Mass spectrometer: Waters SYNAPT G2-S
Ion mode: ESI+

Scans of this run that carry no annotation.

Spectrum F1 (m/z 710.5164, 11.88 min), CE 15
Ion m/z	Intensity
664.455	1000
496.267	794
608.394	640
495.266	625
552.330	505
665.458	331
553.332	273
439.201	261
609.395	216
384.143	201

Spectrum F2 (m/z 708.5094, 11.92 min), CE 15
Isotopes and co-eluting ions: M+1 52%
Ion m/z	Intensity
495.265	1000
551.326	635
607.389	635
663.452	621
664.454	432
439.203	430
608.393	285
383.140	254
496.263	231
327.078	223

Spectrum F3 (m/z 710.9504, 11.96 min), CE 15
Ion m/z	Intensity
665.457	1000
496.270	830
497.268	763
608.396	755
699.132	637
664.446	513
554.501	480
699.096	417
553.333	397
654.416	370

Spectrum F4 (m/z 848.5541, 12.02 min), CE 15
Ion m/z	Intensity
848.550	1000
789.480	629
848.565	448
790.489	320
791.480	136
184.074	116
101.098	74
666.499	74
789.457	72
693.428	56

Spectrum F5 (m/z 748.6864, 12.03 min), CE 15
Ion m/z	Intensity
723.300	1000
732.655	978
644.406	882
694.952	871
669.945	850
746.505	841
554.793	839
617.384	839
671.436	839
638.798	828

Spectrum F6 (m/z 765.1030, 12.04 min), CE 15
Ion m/z	Intensity
658.663	1000
753.066	560
743.130	553
707.333	518
431.474	511
721.255	511
750.266	511
662.298	503
544.582	496
511.294	489

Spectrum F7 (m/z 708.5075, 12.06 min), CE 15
Ion m/z	Intensity
495.263	1000
663.453	804
551.326	801
439.202	585
496.266	345
664.456	324
383.140	312
608.403	308
607.384	244
608.389	232

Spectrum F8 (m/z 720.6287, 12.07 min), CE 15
Ion m/z	Intensity
590.358	1000
707.075	917
593.160	738
689.432	679
708.720	631
581.065	625
544.843	560
711.642	536
709.104	518
715.081	476

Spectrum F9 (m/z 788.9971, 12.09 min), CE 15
Ion m/z	Intensity
759.767	1000
184.078	803
184.071	775
789.000	651
662.582	472
651.234	449
755.094	427
758.286	404
775.487	404
616.159	390

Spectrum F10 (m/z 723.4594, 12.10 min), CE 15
Ion m/z	Intensity
685.429	1000
706.863	578
364.210	525
560.338	466
569.108	426
89.059	422
640.178	402
438.273	397
637.394	382
719.580	368

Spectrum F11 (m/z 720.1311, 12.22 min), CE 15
Ion m/z	Intensity
519.984	1000
693.442	968
617.133	958
460.816	937
563.342	832
439.249	810
687.430	779
457.293	758
660.392	747
604.526	726

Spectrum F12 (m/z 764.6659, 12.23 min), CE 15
Ion m/z	Intensity
709.681	1000
466.085	883
666.221	875
663.132	867
654.983	742
726.954	664
752.875	656
391.721	578
431.263	570
587.030	516

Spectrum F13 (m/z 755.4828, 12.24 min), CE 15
Ion m/z	Intensity
184.075	1000
729.054	219
86.097	173
755.479	165
741.874	139
675.916	117
752.610	117
124.999	116
677.948	110
519.315	109

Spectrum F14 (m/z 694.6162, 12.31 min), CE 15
Ion m/z	Intensity
567.692	1000
682.841	819
611.403	777
530.824	744
59.049	702
557.413	691
567.672	691
670.110	607
543.314	596
69.068	585

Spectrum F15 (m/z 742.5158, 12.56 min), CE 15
Ion m/z	Intensity
364.177	1000
363.167	924
363.176	570
184.073	523
419.230	349
420.237	343
307.106	334
251.045	308
734.401	256
475.300	215

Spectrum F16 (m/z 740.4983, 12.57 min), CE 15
Ion m/z	Intensity
363.172	1000
419.234	631
307.108	289
475.294	282
251.048	152
420.239	147
476.301	127
308.111	112
364.169	95
137.097	94

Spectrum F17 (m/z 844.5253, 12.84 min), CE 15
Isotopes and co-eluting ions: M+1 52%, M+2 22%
Ion m/z	Intensity
844.525	1000
785.457	420
786.457	296
785.440	240
786.442	91
787.467	85
255.232	84
661.460	83
162.958	58
787.452	47

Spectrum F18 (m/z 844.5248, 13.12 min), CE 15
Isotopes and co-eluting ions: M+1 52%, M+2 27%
Ion m/z	Intensity
844.523	1000
785.446	541
786.449	183
787.460	94
786.471	57
788.448	55
787.444	48
743.558	46
761.727	40
522.124	39

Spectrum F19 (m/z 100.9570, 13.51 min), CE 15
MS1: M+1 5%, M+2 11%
Ion m/z	Intensity
58.562	1000
79.659	864
69.607	682

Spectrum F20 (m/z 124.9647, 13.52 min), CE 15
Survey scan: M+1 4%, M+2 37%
Ion m/z	Intensity
92.942	1000
68.984	650
84.940	491
68.942	372

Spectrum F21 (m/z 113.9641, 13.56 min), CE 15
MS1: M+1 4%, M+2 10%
Ion m/z	Intensity
82.986	1000
85.021	603
70.040	567
63.946	496
79.996	362
85.007	354
69.972	347
84.948	192
97.059	183
76.072	177

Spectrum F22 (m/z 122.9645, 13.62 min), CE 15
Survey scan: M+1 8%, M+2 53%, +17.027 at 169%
Ion m/z	Intensity
84.959	1000
93.057	815

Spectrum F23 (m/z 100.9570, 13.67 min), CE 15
Ion m/z	Intensity
55.767	1000

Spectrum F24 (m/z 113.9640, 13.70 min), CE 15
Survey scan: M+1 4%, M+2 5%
Ion m/z	Intensity
94.034	1000
59.033	977
97.892	769
96.915	614
88.005	568
108.905	386
59.068	364
74.990	364
104.007	357
99.019	341

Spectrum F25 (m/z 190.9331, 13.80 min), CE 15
Ion m/z	Intensity
107.048	1000
136.120	448
149.903	373
83.942	358
158.879	343
67.052	269
109.967	269
84.958	224
153.868	224
108.965	209

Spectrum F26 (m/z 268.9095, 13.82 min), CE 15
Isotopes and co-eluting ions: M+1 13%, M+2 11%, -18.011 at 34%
Ion m/z	Intensity
185.884	1000
169.870	935
155.861	728
150.917	686
84.938	530
172.861	499
213.886	488
173.870	457
170.869	426
156.888	416

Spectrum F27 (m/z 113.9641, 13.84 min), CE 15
Ion m/z	Intensity
65.012	1000
105.982	839
61.929	605
92.045	589
55.905	393
93.131	352
91.113	300
101.080	268

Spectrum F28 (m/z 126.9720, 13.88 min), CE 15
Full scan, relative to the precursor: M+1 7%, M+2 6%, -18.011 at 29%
Ion m/z	Intensity
89.985	1000

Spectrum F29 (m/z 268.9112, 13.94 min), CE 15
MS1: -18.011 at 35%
Ion m/z	Intensity
156.889	1000
201.863	964
151.906	786
207.820	714
238.900	714
155.861	589
200.925	589
153.865	500
209.855	500
265.796	500

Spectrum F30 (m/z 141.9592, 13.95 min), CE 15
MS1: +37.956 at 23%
Ion m/z	Intensity
92.168	1000

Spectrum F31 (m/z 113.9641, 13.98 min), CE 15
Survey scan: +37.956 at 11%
Ion m/z	Intensity
81.936	1000
73.945	643
53.913	575
67.891	559
51.963	412

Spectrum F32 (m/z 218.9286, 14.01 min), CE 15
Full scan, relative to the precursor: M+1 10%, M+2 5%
Ion m/z	Intensity
133.912	1000
217.090	880
190.899	564
212.881	495
116.920	481
144.904	385
191.906	357
129.900	344
132.906	289
168.928	289

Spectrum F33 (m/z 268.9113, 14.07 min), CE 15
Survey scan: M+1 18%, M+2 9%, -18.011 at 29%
Ion m/z	Intensity
155.859	1000
224.888	725
192.870	688
132.905	650
178.903	513
112.953	462
138.963	462
226.888	462
210.879	442
97.969	425

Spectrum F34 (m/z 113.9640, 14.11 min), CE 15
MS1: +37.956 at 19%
Ion m/z	Intensity
74.902	1000
58.908	789
105.082	596
110.105	576
83.043	575
96.017	519
81.894	434
105.854	385
91.929	346
103.049	346

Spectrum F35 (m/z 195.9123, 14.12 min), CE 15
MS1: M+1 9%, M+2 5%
Ion m/z	Intensity
71.953	1000
132.907	927
113.968	831
132.944	708
72.935	677
137.139	631
135.044	585
72.940	530
89.972	479
117.936	463

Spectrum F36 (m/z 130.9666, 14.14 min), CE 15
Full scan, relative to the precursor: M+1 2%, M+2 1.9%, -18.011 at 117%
Ion m/z	Intensity
92.447	1000

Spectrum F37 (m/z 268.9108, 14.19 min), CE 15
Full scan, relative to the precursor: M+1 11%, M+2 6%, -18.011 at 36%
Ion m/z	Intensity
166.934	1000
172.864	1000
210.880	951
132.902	607
223.111	563
176.876	543
135.916	519
215.872	494
256.109	444
192.870	432

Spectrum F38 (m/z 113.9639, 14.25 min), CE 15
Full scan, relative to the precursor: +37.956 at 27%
Ion m/z	Intensity
83.872	1000
91.943	761
109.052	761
113.961	578
87.071	487
61.965	426

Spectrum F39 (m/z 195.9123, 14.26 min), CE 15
Ion m/z	Intensity
72.937	1000
71.930	434
74.940	331
150.909	302
120.952	283
100.934	264
114.945	255
143.861	255
122.951	223
72.926	217

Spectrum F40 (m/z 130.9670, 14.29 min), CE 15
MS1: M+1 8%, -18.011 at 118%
Ion m/z	Intensity
56.605	1000

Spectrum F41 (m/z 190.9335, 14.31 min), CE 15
Ion m/z	Intensity
132.905	1000
59.948	622
95.937	508
150.912	475
55.053	441
117.151	441
135.037	431
125.959	418
112.133	384
72.936	373

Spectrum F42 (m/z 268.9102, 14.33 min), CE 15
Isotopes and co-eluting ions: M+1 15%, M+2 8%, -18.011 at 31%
Ion m/z	Intensity
210.880	1000
200.856	886
209.876	856
166.935	808
211.884	794
210.885	739
216.832	688
190.859	672
159.859	535
152.832	520

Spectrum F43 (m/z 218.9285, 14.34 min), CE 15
Ion m/z	Intensity
132.905	1000
150.965	835
116.037	521
127.053	464
97.969	356
151.919	329
133.910	315
149.905	315
133.138	299
120.952	260

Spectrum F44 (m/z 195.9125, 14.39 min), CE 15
Ion m/z	Intensity
113.965	1000
150.905	807
79.970	754
144.968	649
105.937	614
91.063	469
87.956	438
96.079	438
100.954	421
175.978	404

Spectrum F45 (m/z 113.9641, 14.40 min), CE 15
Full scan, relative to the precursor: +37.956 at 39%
Ion m/z	Intensity
96.961	1000
75.214	593

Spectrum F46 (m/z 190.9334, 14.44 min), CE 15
Ion m/z	Intensity
132.904	1000
107.049	264
132.939	223
184.067	169
148.114	164
186.234	160
105.950	132
65.982	123
79.977	123
168.949	120

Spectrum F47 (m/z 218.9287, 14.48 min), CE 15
Ion m/z	Intensity
133.912	1000
176.934	285
148.941	127
142.064	123
211.095	123
217.088	123
122.085	117
150.919	114
112.955	105
120.955	101

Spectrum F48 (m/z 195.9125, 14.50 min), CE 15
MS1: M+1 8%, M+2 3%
Ion m/z	Intensity
113.964	1000
167.073	589
180.782	589
134.004	575
86.883	548
116.927	534
106.992	479
135.898	452
109.115	384
50.068	355

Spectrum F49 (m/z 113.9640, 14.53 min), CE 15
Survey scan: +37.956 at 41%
Ion m/z	Intensity
76.794	1000
98.006	934

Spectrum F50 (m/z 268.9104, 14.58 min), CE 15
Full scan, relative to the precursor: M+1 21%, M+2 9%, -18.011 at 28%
Ion m/z	Intensity
192.867	1000
217.780	726
55.933	649
99.885	649
233.156	586
210.881	574
192.873	554
267.337	535
192.188	510
156.864	497

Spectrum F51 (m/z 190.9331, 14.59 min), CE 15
Ion m/z	Intensity
132.905	1000
150.916	849
72.936	736
107.049	698
96.960	642
131.085	642
158.960	623
113.950	547
113.966	490
177.042	490

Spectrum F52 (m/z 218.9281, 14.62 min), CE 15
Ion m/z	Intensity
151.922	1000
133.912	652
131.916	393
150.915	306
212.922	241
135.972	232
140.867	223
159.959	188
147.998	170
149.908	161

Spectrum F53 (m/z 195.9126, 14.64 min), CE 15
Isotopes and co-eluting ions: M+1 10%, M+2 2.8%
Ion m/z	Intensity
189.814	1000
120.951	625
129.034	609
184.109	577
149.912	562
166.063	562
89.941	516
142.079	453
177.868	406
58.960	367

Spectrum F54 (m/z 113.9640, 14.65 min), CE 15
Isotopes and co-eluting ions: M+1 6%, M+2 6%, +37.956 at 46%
Ion m/z	Intensity
70.674	1000
73.910	950
78.004	679
111.503	651
70.665	489

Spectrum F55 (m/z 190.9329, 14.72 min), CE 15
Ion m/z	Intensity
132.904	1000
135.045	924
150.915	730
128.122	467
180.028	467
143.992	457
187.114	370
93.951	334
140.903	283
157.958	272

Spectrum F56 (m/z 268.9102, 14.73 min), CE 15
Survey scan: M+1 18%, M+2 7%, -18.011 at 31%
Ion m/z	Intensity
132.902	1000
210.881	908
211.882	506
211.864	483
72.937	448
199.871	448
202.857	425
118.950	402
149.908	379
225.879	368

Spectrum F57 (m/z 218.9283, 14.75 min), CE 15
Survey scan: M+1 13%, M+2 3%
Ion m/z	Intensity
132.902	1000
151.924	731
160.097	558
202.074	558
55.934	552
150.918	522
169.933	519
206.092	500
72.961	423
104.049	404

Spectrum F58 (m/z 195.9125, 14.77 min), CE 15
Ion m/z	Intensity
166.951	1000
156.965	674
109.033	517
72.937	483
185.041	427
144.911	405
118.038	382
165.797	371
50.027	337
173.948	315

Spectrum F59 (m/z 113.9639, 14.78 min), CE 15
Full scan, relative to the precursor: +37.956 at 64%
Ion m/z	Intensity
55.212	1000
54.431	735

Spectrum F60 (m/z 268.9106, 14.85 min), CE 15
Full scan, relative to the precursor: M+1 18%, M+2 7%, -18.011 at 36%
Ion m/z	Intensity
210.885	1000
150.916	442
217.878	388
228.896	347
230.190	306
58.061	299
155.860	231
191.925	231
169.877	218
216.033	197
